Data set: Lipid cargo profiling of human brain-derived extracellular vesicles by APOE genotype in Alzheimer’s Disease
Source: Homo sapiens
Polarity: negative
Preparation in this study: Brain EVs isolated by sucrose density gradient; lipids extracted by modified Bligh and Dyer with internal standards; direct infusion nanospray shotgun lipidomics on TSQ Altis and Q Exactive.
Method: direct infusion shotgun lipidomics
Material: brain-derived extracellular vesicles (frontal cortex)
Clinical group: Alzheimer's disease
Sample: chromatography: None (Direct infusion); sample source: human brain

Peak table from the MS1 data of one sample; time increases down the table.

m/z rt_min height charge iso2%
828.538 1.99 6.2e4 - -
585.435 1.99 6.1e4 - -
914.540 1.99 5.8e4 - -
809.533 1.99 5.5e4 - -
937.941 1.99 5.2e4 - -
827.563 1.99 4.6e4 - -
574.497 1.99 4.5e4 - -
661.547 2.00 6.0e4 - -
669.579 2.00 5.5e4 - -
862.636 2.01 1.2e5 - -
843.596 2.01 1.1e5 - -
743.543 2.01 9.9e4 - -
874.609 2.01 9.3e4 - -
900.624 2.01 9.1e4 - -
677.492 2.01 7.8e4 - -
915.545 2.01 7.3e4 - -
736.989 2.01 7.2e4 - -
728.526 2.01 7.1e4 - -
850.636 2.01 6.9e4 - -
860.535 2.01 6.5e4 - -
774.965 2.01 6.5e4 - -
740.012 2.01 6.0e4 - -
644.558 2.01 5.8e4 - -
856.498 2.01 5.5e4 - -
780.569 2.01 1.1e5 - -
657.561 2.01 5.2e4 - -
718.536 2.01 4.7e4 - -
657.505 2.01 3.6e4 - -
930.635 2.02 4.1e4 - -
922.658 2.03 6.1e4 - -
904.949 2.05 4.6e4 - -
627.340 2.06 3.9e4 - -
715.004 2.08 5.3e4 - -
585.435 2.09 8.4e4 - -
856.498 2.09 7.1e4 - -
815.527 2.09 6.7e4 - -
673.344 2.09 6.4e4 - -
754.516 2.09 6.4e4 - -
787.855 2.09 4.4e4 - -
886.509 2.11 4.1e4 - -
722.514 2.12 1.4e5 - -
882.513 2.12 1.4e5 - -
668.576 2.12 1.3e5 - -
564.339 2.12 1.3e5 - -
808.527 2.12 1.3e5 - -
880.498 2.12 1.3e5 - -
772.551 2.12 1.3e5 - -
791.542 2.12 1.3e5 - -
619.416 2.12 1.2e5 - -
795.519 2.12 1.2e5 - -
674.485 2.12 1.2e5 - -
727.492 2.12 1.2e5 - -
861.662 2.12 1.2e5 - -
859.663 2.12 1.2e5 - -
992.924 2.12 1.1e5 - -
792.555 2.12 1.1e5 - -
773.554 2.12 1.1e5 - -
914.585 2.12 1.1e5 - -
935.670 2.12 1.1e5 - -
860.537 2.12 1.1e5 - -
875.677 2.12 1.0e5 - -
570.466 2.12 1.0e5 - -
739.510 2.12 1.0e5 - -
798.531 2.12 9.4e4 - -
820.517 2.12 9.3e4 - -
643.334 2.12 9.2e4 - -
653.492 2.12 9.0e4 - -
589.498 2.12 9.0e4 - -
594.341 2.12 9.0e4 - -
844.534 2.12 8.9e4 - -
911.567 2.12 8.7e4 - -
867.521 2.12 8.6e4 - -
614.528 2.12 8.3e4 - -
858.624 2.12 7.8e4 - -
659.539 2.12 7.8e4 - -
729.564 2.12 7.5e4 - -
845.631 2.12 7.5e4 - -
866.520 2.12 7.4e4 - -
561.356 2.12 7.2e4 - -
853.847 2.12 6.6e4 - -
639.298 2.12 6.4e4 - -
844.948 2.12 5.8e4 - -
868.535 2.12 5.5e4 - -
587.307 2.13 1.3e5 - -
713.996 2.13 1.3e5 - -
708.437 2.13 1.2e5 - -
844.608 2.13 1.2e5 1 -
711.479 2.13 1.2e5 - -
814.525 2.13 1.1e5 - -
826.517 2.13 1.1e5 - -
740.482 2.13 1.1e5 - -
631.508 2.13 1.0e5 - -
753.506 2.13 1.0e5 - -
723.498 2.13 9.6e4 - -
823.565 2.13 9.0e4 - -
728.525 2.13 8.8e4 - -
808.511 2.13 7.7e4 - -
660.554 2.13 7.4e4 - -
818.628 2.13 6.4e4 - -
647.466 2.13 5.9e4 - -
843.632 2.13 5.8e4 - -
813.512 2.13 5.6e4 - -
614.492 2.13 5.5e4 - -
850.635 2.17 8.4e4 - -
648.390 2.17 6.8e4 - -
745.522 2.17 6.5e4 - -
669.579 2.17 6.1e4 - -
602.529 2.17 6.1e4 - -
787.856 2.17 5.1e4 - -
744.954 2.18 6.3e4 - -
934.943 2.18 6.0e4 - -
854.502 2.18 5.6e4 - -
942.809 2.22 1.4e5 - -
826.490 2.22 1.3e5 - -
686.270 2.22 1.2e5 - -
696.418 2.22 1.2e5 - -
717.527 2.22 1.2e5 - -
882.514 2.22 1.2e5 - -
861.662 2.22 1.2e5 - -
671.595 2.22 1.1e5 - -
863.640 2.22 1.1e5 - -
752.560 2.22 1.1e5 - -
911.566 2.22 1.0e5 - -
687.607 2.22 1.0e5 - -
726.481 2.22 9.9e4 - -
731.451 2.22 9.8e4 - -
842.549 2.22 9.3e4 - -
630.207 2.22 9.2e4 - -
821.535 2.22 9.0e4 - -
706.439 2.22 8.2e4 - -
643.555 2.22 7.9e4 - -
727.474 2.22 7.8e4 - -
711.626 2.22 7.2e4 - -
763.570 2.22 7.1e4 - -
930.635 2.22 6.6e4 - -
853.509 2.22 6.3e4 - -
870.515 2.22 5.7e4 - -
878.667 2.22 5.7e4 - -
619.416 2.23 1.3e5 2 -
700.501 2.23 1.3e5 - -
786.566 2.23 1.2e5 - -
608.366 2.23 1.2e5 - -
918.543 2.23 1.1e5 - -
830.520 2.23 9.5e4 - -
622.372 2.23 9.3e4 - -
892.533 2.23 9.2e4 - -
899.530 2.23 9.0e4 - -
949.566 2.23 8.8e4 - -
800.508 2.23 8.4e4 - -
784.511 2.23 8.4e4 - -
830.550 2.23 7.4e4 - -
833.553 2.23 7.3e4 - -
574.497 2.23 7.0e4 - -
727.529 2.23 6.7e4 - -
865.503 2.23 6.5e4 - -
602.176 2.23 5.1e4 - -
803.564 2.25 1.3e5 - -
751.529 2.25 1.3e5 1 -
889.672 2.25 1.2e5 - -
894.626 2.25 1.2e5 - -
778.517 2.25 1.1e5 - -
757.503 2.25 1.1e5 - -
754.538 2.25 1.0e5 - -
798.531 2.25 1.0e5 - -
871.518 2.25 9.6e4 - -
922.657 2.25 8.8e4 - -
826.560 2.25 8.7e4 - -
656.337 2.25 8.5e4 - -
860.538 2.25 8.4e4 - -
860.674 2.25 8.0e4 - -
558.284 2.25 8.0e4 - -
804.539 2.25 7.8e4 - -
631.334 2.25 7.8e4 - -
804.515 2.25 7.6e4 - -
627.339 2.25 7.6e4 - -
850.559 2.25 7.2e4 - -
754.517 2.25 7.2e4 - -
649.401 2.25 6.4e4 - -
746.511 2.25 5.9e4 - -
594.379 2.25 5.9e4 - -
795.572 2.25 5.9e4 - -
902.605 2.26 8.7e4 - -
720.860 2.26 7.9e4 - -
630.551 2.26 4.4e4 - -
892.646 2.27 1.3e5 - -
818.531 2.27 1.3e5 - -
780.517 2.27 1.3e5 - -
832.550 2.27 1.3e5 - -
775.533 2.27 1.3e5 - -
778.539 2.27 1.2e5 - -
812.509 2.27 1.2e5 - -
764.523 2.27 1.2e5 - -
627.476 2.27 1.2e5 - -
710.623 2.27 1.2e5 - -
850.647 2.27 1.2e5 1 -
658.239 2.27 1.1e5 - -
799.565 2.27 1.1e5 - -
769.571 2.27 1.1e5 - -
900.527 2.27 1.1e5 - -
743.488 2.27 1.1e5 - -
